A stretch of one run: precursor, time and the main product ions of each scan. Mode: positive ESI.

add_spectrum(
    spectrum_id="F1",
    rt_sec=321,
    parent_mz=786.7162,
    peakList=[(601.518, 9999), (367.337, 2396), (402.375, 1157), (312.363, 461), (600.513, 373), (340.399, 361), (184.074, 303)]
)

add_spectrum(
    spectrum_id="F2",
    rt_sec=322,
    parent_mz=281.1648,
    peakList=[(151.028, 9999), (150.026, 8505), (149.023, 4995), (281.163, 2412), (207.089, 1642), (206.092, 900), (122.032, 363), (123.033, 324), (205.082, 304)]
)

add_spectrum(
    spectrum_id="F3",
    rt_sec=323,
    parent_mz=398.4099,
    peakList=[(398.406, 9999), (356.357, 7983), (340.358, 5912), (282.317, 5663), (380.359, 4785), (380.426, 4006), (59.064, 3325), (380.390, 1774), (338.380, 1052), (381.371, 859), (324.364, 834), (338.348, 809), (310.311, 734), (312.371, 696)]
)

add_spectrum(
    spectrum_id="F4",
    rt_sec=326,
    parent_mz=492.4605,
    peakList=[(475.439, 9999), (492.460, 5942), (102.128, 2534), (341.344, 1058), (429.372, 869), (312.365, 571), (283.298, 546), (225.265, 348), (475.308, 346), (71.088, 330), (447.345, 320), (475.291, 308)]
)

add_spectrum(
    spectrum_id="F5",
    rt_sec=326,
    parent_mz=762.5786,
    peakList=[(704.523, 9999), (577.510, 2871), (184.072, 1673), (576.522, 350)]
)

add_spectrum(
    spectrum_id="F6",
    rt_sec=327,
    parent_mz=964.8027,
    peakList=[(964.799, 9999), (312.362, 3623), (313.355, 145), (312.388, 123), (947.633, 114)]
)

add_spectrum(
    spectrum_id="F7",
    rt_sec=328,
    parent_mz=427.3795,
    peakList=[(185.116, 9999), (315.265, 2431), (410.411, 1873), (369.361, 1555), (139.110, 1493), (282.312, 1002), (59.062, 959), (203.131, 910), (297.238, 734), (410.272, 690), (121.101, 683), (367.369, 653), (410.389, 518), (368.380, 491)]
)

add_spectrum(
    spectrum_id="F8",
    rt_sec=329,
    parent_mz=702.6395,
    peakList=[(312.363, 9999), (702.632, 2512), (184.073, 842)]
)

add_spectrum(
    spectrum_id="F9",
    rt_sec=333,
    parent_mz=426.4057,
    peakList=[(426.410, 9999), (368.357, 2624), (409.402, 2423), (59.064, 2359), (282.312, 969), (370.359, 897), (408.402, 478), (377.343, 469), (340.358, 318), (408.432, 314), (354.377, 292), (111.079, 291), (296.331, 238), (71.059, 233)]
)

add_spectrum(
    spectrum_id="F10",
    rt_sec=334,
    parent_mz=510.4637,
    peakList=[(510.459, 9999), (469.322, 3225), (59.063, 2003), (326.378, 1020), (493.470, 1004), (469.352, 979), (452.424, 961), (184.076, 804), (312.383, 449), (492.414, 376), (475.443, 370), (469.386, 367), (452.395, 360), (478.502, 247)]
)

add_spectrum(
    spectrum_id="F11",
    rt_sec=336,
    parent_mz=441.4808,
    peakList=[(88.113, 9999), (340.357, 6834), (383.413, 3273), (354.371, 2930), (383.338, 2422), (59.064, 2121), (424.436, 1568), (424.381, 1372), (125.093, 1117), (102.129, 1044), (382.400, 930), (406.414, 767), (382.391, 744), (355.367, 718)]
)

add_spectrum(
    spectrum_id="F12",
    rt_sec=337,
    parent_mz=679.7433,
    peakList=[(340.357, 9999), (354.376, 4826), (326.380, 2527), (550.482, 1537), (312.364, 1333), (184.072, 580)]
)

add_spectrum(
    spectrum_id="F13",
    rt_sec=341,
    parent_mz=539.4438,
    peakList=[(539.443, 9999), (59.063, 1938), (495.288, 1251), (261.121, 1116), (88.113, 942), (522.414, 900), (522.539, 578), (521.506, 514), (337.276, 413), (338.273, 310), (326.366, 305), (521.534, 193), (522.443, 129), (522.469, 129)]
)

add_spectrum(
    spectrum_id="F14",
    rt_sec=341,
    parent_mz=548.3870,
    peakList=[(475.298, 9999), (419.233, 2851), (363.172, 2751), (548.389, 1200), (307.111, 610), (472.416, 503), (531.407, 340), (251.044, 325), (490.435, 309)]
)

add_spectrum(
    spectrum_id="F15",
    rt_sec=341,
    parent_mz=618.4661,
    peakList=[(618.466, 9999), (88.113, 1910), (562.403, 1079), (340.392, 120)]
)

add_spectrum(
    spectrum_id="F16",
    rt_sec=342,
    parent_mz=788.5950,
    peakList=[(730.536, 9999), (788.588, 7577), (603.529, 4868), (184.073, 1700), (602.522, 718), (601.520, 507)]
)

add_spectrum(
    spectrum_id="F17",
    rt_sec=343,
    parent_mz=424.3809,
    peakList=[(424.383, 9999), (282.319, 2527), (172.097, 2390), (298.344, 1090), (407.385, 1052), (407.335, 1000), (406.434, 954), (389.382, 667), (336.341, 620), (406.356, 545), (406.403, 545), (90.017, 470), (371.358, 434), (354.359, 424)]
)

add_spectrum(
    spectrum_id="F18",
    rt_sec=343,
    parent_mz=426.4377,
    peakList=[(370.368, 9999), (282.319, 9842), (409.406, 9162), (366.372, 5653), (352.371, 2602), (324.366, 2184), (310.348, 1963), (59.062, 1838), (155.066, 1582), (331.333, 1472), (308.319, 1420), (408.418, 1167), (380.372, 1127), (409.356, 935)]
)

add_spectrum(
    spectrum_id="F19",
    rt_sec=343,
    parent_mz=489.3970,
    peakList=[(489.399, 9999), (298.348, 5722), (429.375, 4311), (177.092, 666), (149.098, 372), (88.121, 368), (275.199, 361), (401.379, 349), (359.286, 330), (331.261, 317), (131.082, 299), (472.425, 284), (99.089, 260), (204.985, 249)]
)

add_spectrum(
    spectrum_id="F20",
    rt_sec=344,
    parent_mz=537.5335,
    peakList=[(537.533, 9999), (519.533, 2002), (299.349, 1571), (298.351, 1214), (519.503, 668), (59.062, 617), (477.335, 512), (297.218, 404), (502.481, 394)]
)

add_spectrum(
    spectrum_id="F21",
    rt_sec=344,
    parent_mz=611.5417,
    peakList=[(611.536, 9999), (499.238, 2597), (555.303, 2049), (443.180, 758), (299.351, 660), (298.346, 612), (387.121, 307), (387.104, 151), (594.486, 150), (593.541, 136), (69.074, 102), (97.105, 99), (307.311, 98), (83.088, 95)]
)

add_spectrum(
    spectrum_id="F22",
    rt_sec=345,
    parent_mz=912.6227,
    peakList=[(727.568, 9999), (854.567, 8100), (652.539, 5144), (651.547, 711), (184.072, 649)]
)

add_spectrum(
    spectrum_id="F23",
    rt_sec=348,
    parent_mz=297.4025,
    peakList=[(149.023, 9999), (150.026, 8534), (280.164, 4558), (206.089, 2673), (205.083, 995), (205.103, 486)]
)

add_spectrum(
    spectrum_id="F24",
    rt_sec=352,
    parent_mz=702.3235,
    peakList=[(576.505, 9999), (184.073, 8522), (280.263, 4070), (282.279, 3791), (308.296, 2631), (312.358, 2013), (685.532, 735), (575.509, 646), (185.084, 596), (685.577, 573), (587.484, 544), (505.466, 404), (364.256, 375), (298.352, 368)]
)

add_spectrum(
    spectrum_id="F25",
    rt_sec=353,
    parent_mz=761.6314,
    peakList=[(703.575, 9999), (184.073, 2685), (576.504, 366)]
)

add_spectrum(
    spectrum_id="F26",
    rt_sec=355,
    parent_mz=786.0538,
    peakList=[(601.518, 9999), (184.074, 4560), (185.078, 1325), (262.051, 1213), (186.078, 916), (603.513, 534), (263.051, 390), (768.537, 376), (298.344, 362), (786.043, 337)]
)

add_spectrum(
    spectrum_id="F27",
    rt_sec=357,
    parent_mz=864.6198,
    peakList=[(679.564, 9999), (806.572, 3200), (678.554, 528), (677.552, 317), (184.073, 305)]
)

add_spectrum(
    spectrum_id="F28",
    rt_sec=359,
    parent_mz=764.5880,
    peakList=[(623.503, 9999), (706.540, 2939), (337.275, 1604), (579.528, 701), (184.074, 493)]
)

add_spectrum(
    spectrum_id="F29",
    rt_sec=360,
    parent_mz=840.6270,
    peakList=[(655.559, 9999), (654.554, 1990), (782.572, 1743), (653.549, 1317), (651.537, 1305), (699.525, 1213), (184.074, 302)]
)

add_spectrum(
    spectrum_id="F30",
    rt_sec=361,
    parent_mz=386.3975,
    peakList=[(369.351, 9999), (386.398, 7143), (368.389, 2553), (284.330, 1888), (300.326, 1352), (282.315, 1022), (147.115, 554), (161.131, 528), (135.117, 304)]
)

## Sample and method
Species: Mus musculus
Time: 24 weeks of age
Strain: C57BL/6
Material: dorsal root ganglia
Treatment: high-fat diet
Title: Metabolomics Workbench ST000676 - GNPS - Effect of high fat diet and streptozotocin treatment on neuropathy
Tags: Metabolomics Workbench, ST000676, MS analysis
